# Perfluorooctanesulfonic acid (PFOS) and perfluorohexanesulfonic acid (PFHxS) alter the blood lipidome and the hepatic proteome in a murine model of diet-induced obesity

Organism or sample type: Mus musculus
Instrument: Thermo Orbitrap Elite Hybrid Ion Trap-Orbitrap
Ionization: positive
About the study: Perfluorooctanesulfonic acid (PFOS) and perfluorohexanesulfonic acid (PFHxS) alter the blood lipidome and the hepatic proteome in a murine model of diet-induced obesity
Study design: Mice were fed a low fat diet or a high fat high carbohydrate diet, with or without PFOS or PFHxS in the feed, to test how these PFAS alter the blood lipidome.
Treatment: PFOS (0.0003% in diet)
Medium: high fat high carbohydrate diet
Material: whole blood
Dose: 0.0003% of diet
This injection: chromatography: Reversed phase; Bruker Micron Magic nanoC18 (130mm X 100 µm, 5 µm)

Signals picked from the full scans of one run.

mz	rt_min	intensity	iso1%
629.290	24.41	3.1e3	-
419.227	24.41	2.6e3	-
488.590	24.41	1.5e3	-
584.819	24.49	2.2e3	-
573.828	24.49	2.1e3	-
975.577	24.49	1.6e3	-
464.936	24.49	1.5e3	-
394.009	24.49	1.5e3	-
564.360	24.49	1.5e3	-
635.286	24.56	1.4e4	55
572.276	24.56	8.1e3	51
979.528	24.56	6.4e3	52
575.286	24.56	5.8e3	-
914.524	24.56	5.5e3	26
930.547	24.56	4.0e3	-
572.808	24.56	3.3e3	-
703.273	24.56	2.9e3	62
1106.651	24.56	2.2e3	-
507.280	24.56	2.0e3	-
459.240	24.56	1.7e3	-
465.286	24.71	3.0e4	43
629.322	24.71	7.1e3	50
648.825	24.71	6.2e3	55
646.348	24.71	5.6e3	63
657.338	24.71	5.3e3	47
662.294	24.71	4.6e3	-
912.537	24.71	3.7e3	-
895.510	24.71	3.7e3	48
659.816	24.71	3.6e3	-
654.861	24.71	2.9e3	-
640.312	24.71	2.1e3	-
543.301	24.71	2.1e3	-
917.492	24.71	2.1e3	-
651.304	24.71	1.7e3	-
494.286	24.71	1.6e3	-
957.547	24.78	9.9e3	48
1001.573	24.78	8.5e3	-
637.835	24.78	5.4e3	51
597.299	24.78	4.3e3	-
725.286	24.78	1.9e3	-
